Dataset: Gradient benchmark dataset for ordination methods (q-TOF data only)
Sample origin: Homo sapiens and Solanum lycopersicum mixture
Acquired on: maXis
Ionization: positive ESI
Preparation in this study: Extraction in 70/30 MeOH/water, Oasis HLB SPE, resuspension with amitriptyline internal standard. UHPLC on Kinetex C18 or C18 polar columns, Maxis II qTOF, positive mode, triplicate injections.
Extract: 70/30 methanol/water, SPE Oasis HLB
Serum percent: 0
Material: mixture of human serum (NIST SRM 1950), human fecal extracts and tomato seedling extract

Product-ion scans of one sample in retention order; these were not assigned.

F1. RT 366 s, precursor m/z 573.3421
146.057	15
148.072	16
202.084	100
203.087	12
269.165	4
281.164	15
283.178	4
315.168	86
316.170	14
323.174	5
327.168	36
328.173	5
448.254	4
573.339	18

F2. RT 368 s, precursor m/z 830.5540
216.064	5
268.265	6
299.258	100
300.262	16
379.226	8
422.268	17
423.273	4
440.279	49
441.282	9

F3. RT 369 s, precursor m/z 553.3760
126.091	3
136.112	18
180.102	100
181.107	14
435.181	3

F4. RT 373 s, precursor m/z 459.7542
120.966	6
165.091	11
172.952	9
190.968	9
195.002	21
228.977	11
266.286	6
270.939	6
290.936	13
299.257	49
300.264	8
308.946	14
339.248	10
401.212	16
419.216	100
420.221	12
435.187	29
453.190	7

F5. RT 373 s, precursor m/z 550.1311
124.080	20
134.093	23
136.111	100
137.118	20
172.951	29
180.098	28
190.966	35
228.978	45
259.179	62
261.189	23
301.150	76
302.158	26
379.157	22
435.182	90
436.182	34
453.197	20
511.338	23
540.010	23

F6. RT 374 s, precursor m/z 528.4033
84.084	22
130.086	31
137.026	8
165.093	10
213.957	7
245.046	11
256.262	9
321.319	8
322.309	100
323.285	8
323.319	15
367.341	16
368.320	13
385.341	51
386.346	16
486.381	7
510.393	7
528.400	66

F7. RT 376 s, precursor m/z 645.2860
109.103	6
112.074	6
155.002	7
162.078	21
173.135	6
197.060	6
227.073	20
312.162	13
313.274	38
314.285	7
333.203	13
334.144	100
335.154	16
335.217	19
336.245	6
337.113	9
337.231	17
533.322	7

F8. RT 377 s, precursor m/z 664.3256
243.142	14
267.174	33
268.177	13
285.185	85
286.189	44
289.139	11
303.191	16
313.188	12
331.185	78
332.195	28
333.205	10
334.140	100
335.138	34
335.225	33
337.105	31
337.237	39
353.172	20
622.035	17

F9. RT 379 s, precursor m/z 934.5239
129.101	13
143.120	16
171.114	22
187.108	100
203.140	15
274.086	21
299.260	30
343.140	20
371.138	75
419.218	15
440.278	24
456.229	36
462.260	20
484.223	90
485.227	22
597.307	37
598.307	16
737.365	17

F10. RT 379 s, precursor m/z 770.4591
216.066	7
268.263	7
269.264	6
299.258	100
300.262	27
353.176	6
379.226	7
422.266	14
435.184	5
440.220	5
440.276	28
441.271	5
455.289	4
455.319	4
607.424	6
622.021	11
624.422	5
750.481	4

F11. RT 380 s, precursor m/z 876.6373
216.064	6
268.262	6
299.258	100
300.261	13
379.224	8
422.266	26
423.274	3
440.276	65
441.280	9

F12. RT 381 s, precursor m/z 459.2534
120.964	10
145.996	7
165.090	9
190.962	18
195.004	18
210.969	7
228.974	23
270.929	9
299.257	69
308.946	38
339.249	11
364.971	11
401.212	15
417.173	11
419.216	100
435.183	35
453.190	15
457.330	20
